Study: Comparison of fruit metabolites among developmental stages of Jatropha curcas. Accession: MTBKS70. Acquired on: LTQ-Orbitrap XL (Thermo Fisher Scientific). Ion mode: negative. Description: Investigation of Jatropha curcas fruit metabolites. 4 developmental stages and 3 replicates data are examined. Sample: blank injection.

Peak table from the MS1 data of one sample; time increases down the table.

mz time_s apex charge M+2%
892.313 2995 7.8e4 - -
829.318 2995 7.1e4 - -
162.953 2996 2.7e6 - -
407.246 2996 7.5e4 - -
1392.109 3002 8.7e4 - -
644.958 3007 6.9e4 - -
1181.434 3011 1.2e5 - -
993.692 3014 1.1e5 - -
863.555 3018 7.0e4 - -
865.294 3020 2.9e5 - -
218.962 3021 5.0e6 - -
623.274 3021 1.2e5 - -
225.061 3021 6.3e4 - -
160.956 3023 4.3e6 - -
927.285 3025 1.1e5 - -
162.953 3028 2.4e6 - -
199.085 3030 7.9e4 - -
1393.113 3034 7.9e4 - -
1382.105 3034 6.3e4 1 -
513.300 3036 9.0e4 - -
445.238 3036 6.6e4 - -
443.241 3037 1.4e5 - -
199.088 3037 6.9e4 - -
199.090 3048 7.9e4 - -
495.345 3050 6.4e4 - -
160.956 3052 4.1e6 - -
1178.426 3052 1.8e6 - -
439.282 3053 1.6e5 - -
441.279 3053 7.0e4 - -
199.092 3066 7.1e4 - -
642.574 3070 6.5e4 - -
641.555 3071 8.4e4 - -
679.544 3079 1.1e6 - -
1179.430 3079 9.8e5 1 -
723.551 3079 5.0e5 1 -
573.322 3079 7.4e4 - -
325.183 3079 7.2e4 - -
453.269 3080 1.3e5 - -
757.376 3080 7.3e4 - -
681.552 3082 1.1e5 - -
353.199 3084 8.6e5 1 -
677.547 3086 3.4e6 - -
995.777 3086 9.9e4 1 -
489.245 3086 8.4e4 - -
1035.835 3088 2.3e5 - -
753.562 3089 5.7e5 - -
199.091 3089 7.9e4 - -
678.551 3095 1.3e6 - -
825.584 3095 2.3e5 - -
162.953 3097 2.6e6 - -
704.566 3097 7.5e5 - -
1036.838 3097 1.7e5 - -
625.271 3099 7.6e4 - -
680.547 3102 4.4e5 - -
1321.128 3106 7.0e4 - -
199.092 3108 8.2e4 - -
755.558 3108 6.4e4 1 -
687.576 3109 4.0e6 1 -
754.565 3109 3.5e5 - -
751.566 3111 1.7e6 - -
1320.126 3111 7.2e4 - -
160.956 3113 4.0e6 - -
752.569 3117 8.3e5 - -
827.580 3120 1.3e5 - -
706.573 3120 8.8e4 - -
690.588 3122 7.1e4 - -
413.263 3122 6.9e4 - -
160.956 3124 3.6e6 - -
577.199 3124 7.2e4 - -
689.584 3131 3.3e5 - -
756.373 3131 1.2e5 - -
1033.839 3131 6.9e4 - -
753.578 3133 1.1e5 - -
1037.842 3133 6.7e4 - -
863.555 3146 9.2e4 - -
199.097 3146 7.1e4 - -
705.541 3149 8.8e4 - -
397.225 3151 2.7e5 1 -
763.603 3151 1.7e5 - -
939.564 3151 8.1e4 - -
160.956 3153 3.7e6 - -
199.100 3153 7.1e4 - -
1068.702 3153 6.3e4 - -
1066.705 3155 2.6e5 - -
780.593 3159 7.5e4 - -
1285.152 3166 1.0e5 - -
199.101 3180 8.0e4 - -
1286.154 3182 6.5e4 - -
160.956 3184 3.7e6 - -
993.691 3186 1.2e5 - -
160.956 3191 3.5e6 - -
1000.863 3193 1.5e5 - -
1068.656 3193 1.2e5 - -
1359.170 3195 1.7e5 - -
765.553 3195 6.6e4 - -
1360.172 3208 1.0e5 - -
199.104 3208 7.0e4 - -
160.956 3209 3.6e6 - -
903.561 3209 7.6e4 - -
199.107 3213 6.9e4 - -
441.251 3217 1.1e5 - -
822.564 3218 7.7e4 - -
994.682 3224 8.3e4 - -
199.109 3226 6.8e4 - -
717.596 3229 7.7e4 - -
715.606 3229 6.2e4 - -
1358.168 3235 1.9e5 - -
1147.689 3242 6.2e4 - -
160.956 3244 3.5e6 - -
1069.659 3244 9.2e4 - -
865.531 3249 1.6e5 - -
199.112 3255 7.9e4 - -
162.953 3257 2.3e6 - -
821.561 3262 1.2e5 - -
829.543 3262 8.5e4 - -
1143.678 3264 6.8e4 - -
209.055 3264 6.7e4 - -
939.563 3266 7.4e4 - -
162.953 3275 2.4e6 - -
1066.702 3275 3.7e5 - -
991.682 3277 2.0e6 - -
293.178 3277 4.0e5 - -
993.679 3277 2.0e5 - -
853.579 3277 7.1e4 1 -
717.597 3277 6.2e4 - -
828.583 3279 8.8e4 - -
1305.969 3279 7.0e4 - -
199.117 3280 7.2e4 - -
377.272 3282 8.6e4 - -
1008.690 3282 7.2e4 - -
1037.816 3284 9.7e4 1 -
885.551 3289 8.6e4 - -
755.524 3291 7.1e4 - -
680.375 3291 6.3e4 - -
725.547 3297 9.8e4 - -
935.558 3308 8.5e5 - -
160.956 3309 3.7e6 - -
1142.675 3309 8.0e4 - -
1198.683 3311 9.7e4 - -
992.686 3313 5.8e5 - -
1140.719 3318 9.6e4 - -
199.120 3318 8.3e4 - -
1110.856 3326 9.3e4 - -
863.555 3328 7.1e4 - -
1064.698 3333 1.3e6 - -
1125.667 3333 9.3e4 - -
485.281 3333 6.5e4 - -
199.121 3335 7.0e4 - -
162.953 3337 2.4e6 - -
207.059 3337 9.0e5 - -
1109.854 3342 9.5e4 - -
1124.664 3344 1.1e5 - -
699.216 3344 6.6e4 - -
1139.719 3364 1.7e5 - -
865.547 3364 1.1e5 - -
1424.141 3366 8.6e4 - -
995.524 3366 6.5e4 - -
160.956 3369 3.5e6 - -
779.559 3369 3.5e5 - -
1422.138 3369 1.3e5 - -
1350.124 3369 1.3e5 - -
801.529 3369 8.6e4 - -
1348.119 3371 1.9e5 - -
1010.579 3371 9.4e4 - -
990.833 3371 8.9e4 - -
577.182 3371 6.3e4 - -
199.123 3373 7.6e4 - -
1303.966 3377 2.7e5 - -
1175.821 3377 6.5e4 - -
864.539 3378 5.4e5 - -
577.347 3380 6.2e4 - -
1037.841 3384 6.5e4 - -
1302.963 3386 2.8e5 - -
862.543 3388 7.7e5 - -
853.578 3388 6.8e4 - -
681.539 3388 6.4e4 - -
1349.122 3389 2.2e5 - -
937.554 3391 5.9e5 - -
1138.716 3398 2.4e5 - -
1067.700 3398 1.6e5 - -
1304.968 3398 1.3e5 - -
1173.823 3398 7.3e4 1 -
642.572 3407 6.7e4 - -
990.679 3409 3.1e6 - -
1065.701 3409 9.8e5 - -
780.562 3409 2.3e5 - -
1423.140 3409 1.3e5 - -
1199.685 3409 1.1e5 - -
861.540 3411 1.6e6 - -
863.536 3411 8.6e5 - -
761.595 3413 1.5e6 1 -
778.585 3413 1.0e6 - -
715.589 3413 7.2e5 - -
705.569 3413 5.1e5 - -
755.566 3413 1.4e5 - -
